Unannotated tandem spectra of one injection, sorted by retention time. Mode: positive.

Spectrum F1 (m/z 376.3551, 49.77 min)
* 123.1167 (rel. 5)
* 293.1869 (rel. 11)
* 302.1859 (rel. 9)
* 358.2484 (rel. 6)
* 376.3547 (rel. 1000)

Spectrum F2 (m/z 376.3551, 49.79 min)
* 95.0569 (rel. 220)
* 123.0967 (rel. 250)
* 129.0356 (rel. 122)
* 138.1022 (rel. 229)
* 141.1148 (rel. 161)
* 157.0099 (rel. 177)
* 169.0091 (rel. 269)
* 224.2245 (rel. 146)
* 262.0980 (rel. 132)
* 293.2765 (rel. 418)
* 313.2756 (rel. 159)
* 316.3389 (rel. 133)
* 318.1089 (rel. 228)
* 319.3379 (rel. 190)
* 321.2581 (rel. 126)
* 331.3117 (rel. 137)
* 335.9907 (rel. 216)
* 338.3274 (rel. 116)
* 358.3801 (rel. 1000)
* 359.3566 (rel. 316)
* 361.4041 (rel. 117)
* 367.4265 (rel. 173)

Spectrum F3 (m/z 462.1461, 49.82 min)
* 112.1315 (rel. 23)
* 149.0449 (rel. 279)
* 150.0442 (rel. 93)
* 167.0555 (rel. 62)
* 178.8698 (rel. 22)
* 207.0509 (rel. 27)
* 223.0633 (rel. 39)
* 224.0638 (rel. 27)
* 225.0439 (rel. 58)
* 278.7825 (rel. 24)
* 325.9884 (rel. 41)
* 341.0175 (rel. 350)
* 342.0179 (rel. 1000)
* 343.9883 (rel. 30)
* 359.0282 (rel. 337)
* 360.0289 (rel. 964)
* 364.3918 (rel. 24)
* 376.3951 (rel. 26)
* 379.2367 (rel. 24)
* 401.2402 (rel. 42)
* 430.0896 (rel. 334)

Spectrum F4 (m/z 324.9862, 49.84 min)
* 95.0991 (rel. 102)
* 137.0759 (rel. 74)
* 151.1453 (rel. 125)
* 181.1728 (rel. 75)
* 191.2237 (rel. 203)
* 197.2440 (rel. 60)
* 209.1719 (rel. 177)
* 211.9361 (rel. 76)
* 213.2467 (rel. 59)
* 247.1708 (rel. 65)
* 253.3153 (rel. 58)
* 255.2265 (rel. 62)
* 264.1471 (rel. 63)
* 265.1729 (rel. 318)
* 267.0948 (rel. 241)
* 268.2623 (rel. 112)
* 269.2979 (rel. 152)
* 282.1706 (rel. 78)
* 289.2763 (rel. 98)
* 297.2537 (rel. 103)
* 307.3000 (rel. 1000)
* 316.1895 (rel. 66)

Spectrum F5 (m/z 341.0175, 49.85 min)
* 91.0571 (rel. 17)
* 324.9866 (rel. 434)
* 326.9660 (rel. 23)
* 341.0178 (rel. 1000)

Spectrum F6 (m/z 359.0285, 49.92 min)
* 99.0681 (rel. 194)
* 101.0464 (rel. 84)
* 119.1257 (rel. 499)
* 123.1573 (rel. 51)
* 149.1425 (rel. 400)
* 156.1818 (rel. 53)
* 163.1036 (rel. 137)
* 177.2127 (rel. 121)
* 191.1763 (rel. 561)
* 205.1066 (rel. 106)
* 247.2158 (rel. 373)
* 255.1358 (rel. 74)
* 259.0947 (rel. 136)
* 274.1376 (rel. 148)
* 275.1853 (rel. 104)
* 301.2653 (rel. 306)
* 303.3182 (rel. 759)
* 322.1561 (rel. 95)
* 327.3604 (rel. 99)
* 340.3364 (rel. 570)
* 341.3375 (rel. 1000)
* 342.3088 (rel. 755)

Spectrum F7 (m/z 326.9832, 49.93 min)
* 86.0651 (rel. 44)
* 89.0939 (rel. 32)
* 111.0433 (rel. 25)
* 123.0196 (rel. 31)
* 132.9366 (rel. 34)
* 155.1727 (rel. 35)
* 175.0462 (rel. 65)
* 177.1957 (rel. 61)
* 185.1367 (rel. 25)
* 197.1209 (rel. 36)
* 205.2624 (rel. 29)
* 221.2235 (rel. 46)
* 251.0033 (rel. 1000)
* 267.1840 (rel. 60)
* 268.2379 (rel. 88)
* 269.2458 (rel. 46)
* 284.9892 (rel. 35)
* 290.2180 (rel. 35)
* 291.0995 (rel. 50)
* 295.2520 (rel. 33)
* 309.3291 (rel. 148)
* 310.2124 (rel. 35)

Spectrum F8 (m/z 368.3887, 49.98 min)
* 85.0544 (rel. 137)
* 106.0966 (rel. 81)
* 112.8702 (rel. 48)
* 127.0637 (rel. 111)
* 132.0948 (rel. 100)
* 204.0713 (rel. 53)
* 208.2086 (rel. 76)
* 242.2579 (rel. 84)
* 245.2104 (rel. 54)
* 257.3222 (rel. 45)
* 283.3417 (rel. 70)
* 292.2857 (rel. 43)
* 305.3642 (rel. 62)
* 307.2987 (rel. 43)
* 308.2685 (rel. 106)
* 325.1422 (rel. 38)
* 326.3736 (rel. 124)
* 327.1650 (rel. 40)
* 350.3883 (rel. 1000)
* 353.2813 (rel. 38)
* 354.3412 (rel. 60)
* 360.3284 (rel. 57)

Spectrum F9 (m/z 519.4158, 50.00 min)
* 247.2387 (rel. 44)
* 309.2315 (rel. 59)
* 323.2917 (rel. 52)
* 377.4406 (rel. 78)
* 421.4310 (rel. 40)
* 442.3477 (rel. 61)
* 443.4914 (rel. 81)
* 445.4845 (rel. 91)
* 449.5296 (rel. 47)
* 459.5329 (rel. 141)
* 461.5508 (rel. 152)
* 463.4988 (rel. 76)
* 473.3821 (rel. 75)
* 474.5199 (rel. 92)
* 475.4032 (rel. 69)
* 477.3959 (rel. 106)
* 483.5595 (rel. 100)
* 501.4573 (rel. 1000)
* 502.4612 (rel. 121)
* 504.4709 (rel. 38)
* 507.7151 (rel. 79)
* 510.9596 (rel. 73)

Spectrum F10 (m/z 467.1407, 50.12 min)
* 109.1010 (rel. 523)
* 123.1172 (rel. 472)
* 129.1400 (rel. 292)
* 145.0362 (rel. 325)
* 171.1566 (rel. 297)
* 237.8377 (rel. 371)
* 331.2899 (rel. 305)
* 345.0138 (rel. 669)
* 346.0144 (rel. 687)
* 362.0237 (rel. 717)
* 364.0245 (rel. 673)
* 385.3044 (rel. 489)
* 406.8737 (rel. 504)
* 426.5192 (rel. 320)
* 434.0857 (rel. 1000)

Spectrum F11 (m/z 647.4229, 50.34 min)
* 479.2355 (rel. 65)
* 535.2980 (rel. 543)
* 591.3605 (rel. 1000)
* 647.4230 (rel. 877)

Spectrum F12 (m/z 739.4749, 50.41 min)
* 183.9957 (rel. 50)
* 597.5982 (rel. 149)
* 598.6127 (rel. 1000)
* 641.5319 (rel. 117)
* 647.5733 (rel. 72)
* 679.5530 (rel. 55)
* 722.3886 (rel. 36)

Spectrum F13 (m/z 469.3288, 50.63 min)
* 169.1844 (rel. 65)
* 189.1537 (rel. 62)
* 197.2540 (rel. 40)
* 217.0690 (rel. 326)
* 311.3116 (rel. 77)
* 312.3626 (rel. 101)
* 324.2335 (rel. 45)
* 329.2888 (rel. 461)
* 330.2718 (rel. 44)
* 340.3621 (rel. 44)
* 354.3238 (rel. 53)
* 367.7635 (rel. 92)
* 369.3575 (rel. 185)
* 399.4606 (rel. 38)
* 409.2309 (rel. 246)
* 410.4550 (rel. 53)
* 411.3608 (rel. 54)
* 413.4716 (rel. 37)
* 422.4819 (rel. 194)
* 423.4265 (rel. 56)
* 451.4741 (rel. 1000)
* 452.4904 (rel. 917)

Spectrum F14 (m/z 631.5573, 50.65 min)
* 145.0104 (rel. 106)
* 163.1404 (rel. 149)
* 164.1173 (rel. 93)
* 175.1416 (rel. 120)
* 189.1724 (rel. 95)
* 201.2410 (rel. 94)
* 268.2153 (rel. 140)
* 269.3009 (rel. 103)
* 271.2919 (rel. 128)
* 272.2325 (rel. 212)
* 289.2141 (rel. 165)
* 290.2603 (rel. 234)
* 342.4127 (rel. 105)
* 345.2890 (rel. 630)
* 346.3033 (rel. 1000)
* 347.2907 (rel. 183)
* 556.6160 (rel. 148)
* 557.6545 (rel. 130)
* 573.7070 (rel. 95)
* 574.7783 (rel. 108)
* 613.6411 (rel. 239)
* 614.5978 (rel. 92)

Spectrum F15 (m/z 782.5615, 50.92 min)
* 184.0377 (rel. 1000)
* 185.0563 (rel. 200)
* 186.1139 (rel. 85)
* 599.7096 (rel. 91)
* 628.7512 (rel. 27)
* 723.5991 (rel. 524)
* 724.6763 (rel. 31)
* 765.7219 (rel. 36)

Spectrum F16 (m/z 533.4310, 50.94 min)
* 123.1042 (rel. 31)
* 137.1158 (rel. 25)
* 151.1093 (rel. 21)
* 195.1741 (rel. 21)
* 235.1585 (rel. 22)
* 347.3554 (rel. 50)
* 351.3025 (rel. 23)
* 393.4069 (rel. 50)
* 401.6668 (rel. 20)
* 407.3570 (rel. 42)
* 433.4501 (rel. 35)
* 472.7794 (rel. 20)
* 473.5024 (rel. 182)
* 474.3475 (rel. 35)
* 475.5413 (rel. 235)
* 476.8325 (rel. 39)
* 477.5829 (rel. 30)
* 491.5462 (rel. 47)
* 501.4781 (rel. 21)
* 505.5670 (rel. 25)
* 515.5702 (rel. 1000)
* 525.2967 (rel. 127)

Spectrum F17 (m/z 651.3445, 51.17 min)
* 181.2309 (rel. 22)
* 277.3168 (rel. 87)
* 295.2877 (rel. 939)
* 322.0650 (rel. 469)
* 371.2280 (rel. 52)
* 591.6703 (rel. 36)
* 595.5196 (rel. 85)
* 631.9994 (rel. 22)
* 632.8759 (rel. 65)
* 634.2599 (rel. 1000)

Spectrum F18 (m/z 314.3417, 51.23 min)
* 175.0728 (rel. 27)
* 201.1155 (rel. 36)
* 207.1147 (rel. 23)
* 210.1522 (rel. 20)
* 216.2304 (rel. 37)
* 237.0831 (rel. 20)
* 272.2573 (rel. 29)
* 282.2772 (rel. 25)
* 296.3499 (rel. 1000)
* 297.3615 (rel. 183)

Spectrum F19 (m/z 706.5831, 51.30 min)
* 124.9998 (rel. 33)
* 184.0735 (rel. 1000)
* 185.0770 (rel. 281)
* 186.0778 (rel. 222)
* 187.0813 (rel. 26)

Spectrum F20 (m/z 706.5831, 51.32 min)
* 184.0226 (rel. 1000)
* 185.0208 (rel. 273)
* 186.0230 (rel. 157)
* 687.7281 (rel. 45)
* 688.6641 (rel. 82)

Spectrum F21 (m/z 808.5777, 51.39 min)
* 184.0010 (rel. 1000)
* 184.9869 (rel. 175)
* 186.0605 (rel. 37)
* 625.6363 (rel. 54)
* 720.6398 (rel. 20)
* 748.7371 (rel. 43)
* 749.6221 (rel. 253)

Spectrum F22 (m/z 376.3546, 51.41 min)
* 83.0435 (rel. 214)
* 110.0745 (rel. 101)
* 143.1079 (rel. 252)
* 147.1316 (rel. 79)
* 148.0123 (rel. 149)
* 181.0876 (rel. 107)
* 184.0483 (rel. 155)
* 194.0884 (rel. 245)
* 207.9344 (rel. 218)
* 209.2370 (rel. 132)
* 256.0518 (rel. 197)
* 259.2595 (rel. 146)
* 275.0461 (rel. 260)
* 289.2747 (rel. 328)
* 293.1765 (rel. 106)
* 306.1795 (rel. 155)
* 316.3913 (rel. 202)
* 334.3453 (rel. 500)
* 340.8419 (rel. 1000)
* 358.4291 (rel. 804)
* 359.4180 (rel. 807)
* 361.1980 (rel. 110)

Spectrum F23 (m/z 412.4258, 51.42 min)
* 171.0052 (rel. 80)
* 189.0166 (rel. 164)
* 190.2146 (rel. 43)
* 300.3259 (rel. 277)
* 301.1411 (rel. 1000)
* 309.7312 (rel. 39)
* 366.4079 (rel. 94)
* 370.3671 (rel. 206)
* 394.4063 (rel. 172)
* 405.3038 (rel. 37)

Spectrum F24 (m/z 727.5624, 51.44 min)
* 146.9819 (rel. 125)
* 522.5130 (rel. 26)
* 542.4910 (rel. 153)
* 543.4946 (rel. 455)
* 544.4970 (rel. 813)
* 667.4869 (rel. 357)
* 668.4899 (rel. 1000)
* 727.5644 (rel. 208)

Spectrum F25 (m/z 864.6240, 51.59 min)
* 184.0484 (rel. 66)
* 339.3578 (rel. 40)
* 540.5817 (rel. 215)
* 602.6035 (rel. 39)
* 651.6147 (rel. 61)
* 678.8022 (rel. 30)
* 679.6619 (rel. 1000)
* 680.6138 (rel. 30)
* 681.8123 (rel. 52)
* 718.7595 (rel. 28)
* 747.6979 (rel. 30)
* 749.8099 (rel. 79)
* 752.8867 (rel. 30)
* 779.7652 (rel. 109)
* 801.8443 (rel. 58)
* 804.7617 (rel. 30)
* 805.7291 (rel. 309)
* 806.7032 (rel. 871)
* 811.9044 (rel. 29)
* 828.7418 (rel. 44)
* 829.5536 (rel. 38)
* 846.8865 (rel. 182)

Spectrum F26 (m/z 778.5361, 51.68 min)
* 184.0032 (rel. 42)
* 591.6837 (rel. 28)
* 592.6700 (rel. 44)
* 593.6235 (rel. 200)
* 595.5398 (rel. 307)
* 637.6402 (rel. 37)
* 719.5337 (rel. 1000)
* 720.6072 (rel. 28)

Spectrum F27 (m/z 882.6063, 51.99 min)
* 183.9869 (rel. 1000)
* 230.2219 (rel. 55)
* 306.0908 (rel. 61)
* 553.4043 (rel. 75)
* 577.7085 (rel. 57)
* 628.3923 (rel. 65)
* 649.7931 (rel. 102)
* 668.4592 (rel. 54)
* 677.5432 (rel. 92)
* 697.8809 (rel. 84)
* 699.8078 (rel. 80)
* 754.8789 (rel. 61)
* 781.0013 (rel. 67)
* 794.5071 (rel. 52)
* 795.7428 (rel. 706)
* 806.7505 (rel. 121)
* 817.6777 (rel. 92)
* 822.7686 (rel. 180)
* 823.6370 (rel. 258)
* 848.8631 (rel. 80)
* 853.0235 (rel. 68)
* 864.8478 (rel. 211)

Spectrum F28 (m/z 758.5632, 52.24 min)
* 183.9758 (rel. 1000)
* 184.9826 (rel. 164)
* 186.0360 (rel. 47)
* 520.5140 (rel. 26)
* 682.5872 (rel. 136)
* 699.6174 (rel. 23)
* 700.6212 (rel. 85)

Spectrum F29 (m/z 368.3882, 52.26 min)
* 95.0260 (rel. 47)
* 97.1277 (rel. 85)
* 106.1289 (rel. 242)
* 111.0936 (rel. 108)
* 121.0900 (rel. 134)
* 122.0243 (rel. 42)
* 123.1442 (rel. 51)
* 126.0026 (rel. 55)
* 132.1174 (rel. 86)
* 191.2010 (rel. 63)
* 214.1855 (rel. 44)
* 253.2824 (rel. 59)
* 266.0715 (rel. 70)
* 283.2501 (rel. 63)
* 302.9792 (rel. 79)
* 308.2940 (rel. 642)
* 312.9637 (rel. 188)
* 327.0940 (rel. 101)
* 332.3940 (rel. 93)
* 339.0262 (rel. 113)
* 350.4064 (rel. 1000)
* 351.3777 (rel. 632)

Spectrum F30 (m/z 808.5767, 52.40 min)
* 184.0092 (rel. 1000)
* 185.0199 (rel. 169)
* 186.0555 (rel. 53)
* 625.6327 (rel. 60)
* 721.7048 (rel. 21)
* 726.6402 (rel. 65)
* 747.8714 (rel. 24)
* 748.6140 (rel. 71)
* 749.6282 (rel. 276)

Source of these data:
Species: Homo sapiens
Instrument: LTQ Orbitrap Velos
Study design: Primary human lung fibroblasts were infected with recombinant MERS coronavirus (icMERS-CoV) or mock-infected, and cells were collected over a 0 to 48 h time course for lipidomics. The design compares infected with time-matched mock cells, with five replicates per condition.
Sample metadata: time: 0 h; treatment: icMERS-CoV infection; method: lipidomics LC-MS/MS, positive mode, HSS T3, LTQ Orbitrap Velos; material: primary lung fibroblasts
Project: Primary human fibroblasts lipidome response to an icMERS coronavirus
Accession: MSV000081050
